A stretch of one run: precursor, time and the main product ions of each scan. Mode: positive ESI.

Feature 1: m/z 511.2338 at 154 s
Dominant, 20-100% at m/z 349.1808 511.2363.
Intermediate, 5-20% at m/z 350.1820.

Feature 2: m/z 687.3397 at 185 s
Dominant, 20-100% at m/z 687.3402.
Minor, 0-5% at m/z 525.2809 622.0303.

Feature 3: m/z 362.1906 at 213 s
Dominant, 20-100% at m/z 362.1906.
Intermediate, 5-20% at m/z 105.0311 227.0575.

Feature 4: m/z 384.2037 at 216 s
Dominant, 20-100% at m/z 384.2039.
Minor, 0-5% at m/z 381.6969.

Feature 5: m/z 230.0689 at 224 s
Dominant, 20-100% at m/z 105.0324 149.0579 160.9899 179.0007 197.0107.
Intermediate, 5-20% at m/z 77.0374 100.9897 117.0003 145.0157 147.9816 161.9928 165.9923 215.0208.
Minor, 0-5% at m/z 106.0358 145.0884 163.0266 179.9714 180.0033 184.0012 198.0148.

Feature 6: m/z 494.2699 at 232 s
Dominant, 20-100% at m/z 494.2685.
Minor, 0-5% at m/z 133.0834 144.0774 177.1102 239.1796 257.1898 491.2614.

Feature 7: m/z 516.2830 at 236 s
Dominant, 20-100% at m/z 516.2828.

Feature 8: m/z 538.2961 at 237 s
Dominant, 20-100% at m/z 538.2956.
Minor, 0-5% at m/z 133.0877 535.2957.

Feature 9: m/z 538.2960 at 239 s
Dominant, 20-100% at m/z 538.2969.
Minor, 0-5% at m/z 311.2593 535.2882.

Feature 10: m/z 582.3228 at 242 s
Dominant, 20-100% at m/z 582.3229.
Minor, 0-5% at m/z 89.0590 166.0877 177.1100 475.9906 579.2956 580.8200.

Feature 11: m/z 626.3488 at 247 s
Dominant, 20-100% at m/z 623.0314 624.0334 626.3493.
Intermediate, 5-20% at m/z 541.0080.
Minor, 0-5% at m/z 393.9701 394.9770 477.9867 478.9935 540.0067 542.0115 559.0179 622.0261.

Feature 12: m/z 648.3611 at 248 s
Dominant, 20-100% at m/z 648.3611.
Intermediate, 5-20% at m/z 337.1041.
Minor, 0-5% at m/z 133.0848 338.1000 645.0101.

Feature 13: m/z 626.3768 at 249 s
Dominant, 20-100% at m/z 623.0316 624.0364.
Intermediate, 5-20% at m/z 541.0104.
Minor, 0-5% at m/z 476.9969 478.9945 540.0043 559.0203 622.0267.

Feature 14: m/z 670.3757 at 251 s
Dominant, 20-100% at m/z 670.3742.
Intermediate, 5-20% at m/z 622.0312 667.3578.

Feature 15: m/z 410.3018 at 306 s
Dominant, 20-100% at m/z 114.0647 295.2268 410.2995.
Intermediate, 5-20% at m/z 115.0687 277.2160.

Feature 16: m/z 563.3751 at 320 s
Dominant, 20-100% at m/z 563.3790.
Intermediate, 5-20% at m/z 561.3388.
Minor, 0-5% at m/z 171.1022.

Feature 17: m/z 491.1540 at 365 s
Dominant, 20-100% at m/z 105.0324 149.0585 160.9902 334.0954 371.0788 475.1064.
Intermediate, 5-20% at m/z 106.0355 150.0621 179.0004 184.0727 197.0106 249.0430 267.0540 335.0983 372.0839 389.0899 476.1104.
Minor, 0-5% at m/z 215.0224 285.0625 327.0525 345.0642 477.1099.

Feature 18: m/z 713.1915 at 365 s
Dominant, 20-100% at m/z 337.1042 399.0738.
Intermediate, 5-20% at m/z 249.0412 338.1069 371.0808 400.0777 417.0861.
Minor, 0-5% at m/z 149.0576 160.9896 267.0566 372.0803 389.0918 401.0807 403.0640 418.0916.

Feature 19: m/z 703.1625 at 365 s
Dominant, 20-100% at m/z 389.0466 391.0403 407.0554 408.0586 409.0538.
Intermediate, 5-20% at m/z 149.0587 249.0428 337.1057 390.0503 392.0448 410.0590.
Minor, 0-5% at m/z 160.9910 179.0016 197.0095 215.0260 267.0545 353.0700 371.0771 373.0748 443.1076.

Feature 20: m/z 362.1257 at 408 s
Dominant, 20-100% at m/z 105.0321 160.9895 163.0737 179.0001.
Intermediate, 5-20% at m/z 106.0352 197.0101 243.0970.
Minor, 0-5% at m/z 77.0379 164.0791 215.0231.

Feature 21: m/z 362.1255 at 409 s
Dominant, 20-100% at m/z 105.0319 160.9890 163.0734 243.0986.
Intermediate, 5-20% at m/z 106.0345 164.0768 178.9993 197.0087.
Minor, 0-5% at m/z 161.9949 164.9838 215.0195 277.0746.

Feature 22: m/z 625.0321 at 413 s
Dominant, 20-100% at m/z 622.0257 625.0298.
Intermediate, 5-20% at m/z 540.0035 623.0284.
Minor, 0-5% at m/z 393.9666 455.9856 475.9913 477.9876 558.0118.

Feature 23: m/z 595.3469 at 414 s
Dominant, 20-100% at m/z 595.3438.
Intermediate, 5-20% at m/z 593.3381 593.6721.
Minor, 0-5% at m/z 85.1014 89.0576 121.0636 133.0844 144.0749 146.0927 147.0782 155.0668 165.0898 177.1088 247.2034 291.2305 363.1737 407.1970 451.2272 452.2323 495.2529 551.3149 566.6408.

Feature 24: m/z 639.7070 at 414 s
Dominant, 20-100% at m/z 639.7061.
Intermediate, 5-20% at m/z 343.2208 637.3637.
Minor, 0-5% at m/z 89.0598 102.0653 133.0842 155.0999 207.0529 319.1881 320.1972 337.2049 338.2063 407.2042 451.2267 542.2984 595.3477 595.6852 596.0198 596.3448 610.0245 637.6969 638.0277.

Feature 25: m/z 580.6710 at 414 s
Dominant, 20-100% at m/z 580.6683.
Intermediate, 5-20% at m/z 578.6627 578.9963.
Minor, 0-5% at m/z 71.0850 89.0576 102.0657 121.0627 124.0786 133.0841 165.0890 166.0885 177.1101 247.2019 271.1510 407.1972 451.2274 479.2520 495.2553 536.6433 551.9662 578.3593 578.8661.

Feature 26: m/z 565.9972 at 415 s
Dominant, 20-100% at m/z 565.9941.
Intermediate, 5-20% at m/z 563.9874 564.3245.
Minor, 0-5% at m/z 89.0582 121.0631 124.0783 133.0848 144.0743 146.0937 147.0793 165.0877 177.1090 218.0957 233.0674 271.1500 291.2306 375.1970 407.2043 451.2283 495.2563 537.2903 563.4028.

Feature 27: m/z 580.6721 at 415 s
Dominant, 20-100% at m/z 580.6702.
Intermediate, 5-20% at m/z 578.6652 578.9997.
Minor, 0-5% at m/z 89.0576 121.0644 133.0844 166.0860 177.1116 233.0697 243.1232 247.2058 407.2006 419.2241 451.2307 495.2528 536.6461 536.9774 537.2975 539.2733 551.3084 578.3632 578.8651.

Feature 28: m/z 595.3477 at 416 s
Dominant, 20-100% at m/z 595.3479.
Intermediate, 5-20% at m/z 593.3391.
Minor, 0-5% at m/z 89.0569 102.0672 121.0634 122.0633 133.0858 165.0885 233.0689 247.2013 407.1982 451.2333 463.2439 495.2535 551.3228 551.6557 551.9878 552.3201 553.2992 565.9968 592.3450 593.6756.

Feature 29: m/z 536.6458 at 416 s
Dominant, 20-100% at m/z 536.6431.
Intermediate, 5-20% at m/z 534.3345 534.6370 534.9705.
Minor, 0-5% at m/z 89.0574 121.0630 124.0806 133.0836 144.0759 147.0788 177.1092 199.0948 233.0676 247.2051 315.1761 397.2119 407.2016 451.2298 463.2464 495.2508 515.2803 534.8385.

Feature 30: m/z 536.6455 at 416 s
Dominant, 20-100% at m/z 536.6443.
Intermediate, 5-20% at m/z 534.3369 534.6381 534.9726.
Minor, 0-5% at m/z 89.0578 133.0843 177.1094 189.0441 233.0676 243.1228 247.2036 271.1512 277.0914 287.1375 315.1735 331.1732 407.2006 419.2310 451.2312 495.2613 507.2750 534.8389.

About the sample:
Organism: Homo sapiens
Mass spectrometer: maXis
Study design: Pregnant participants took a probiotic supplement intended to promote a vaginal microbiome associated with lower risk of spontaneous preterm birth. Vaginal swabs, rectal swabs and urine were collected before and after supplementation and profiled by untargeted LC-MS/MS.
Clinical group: pregnant
Treatment: before probiotic supplement
Method: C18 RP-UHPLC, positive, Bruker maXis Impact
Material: vaginal swab
Data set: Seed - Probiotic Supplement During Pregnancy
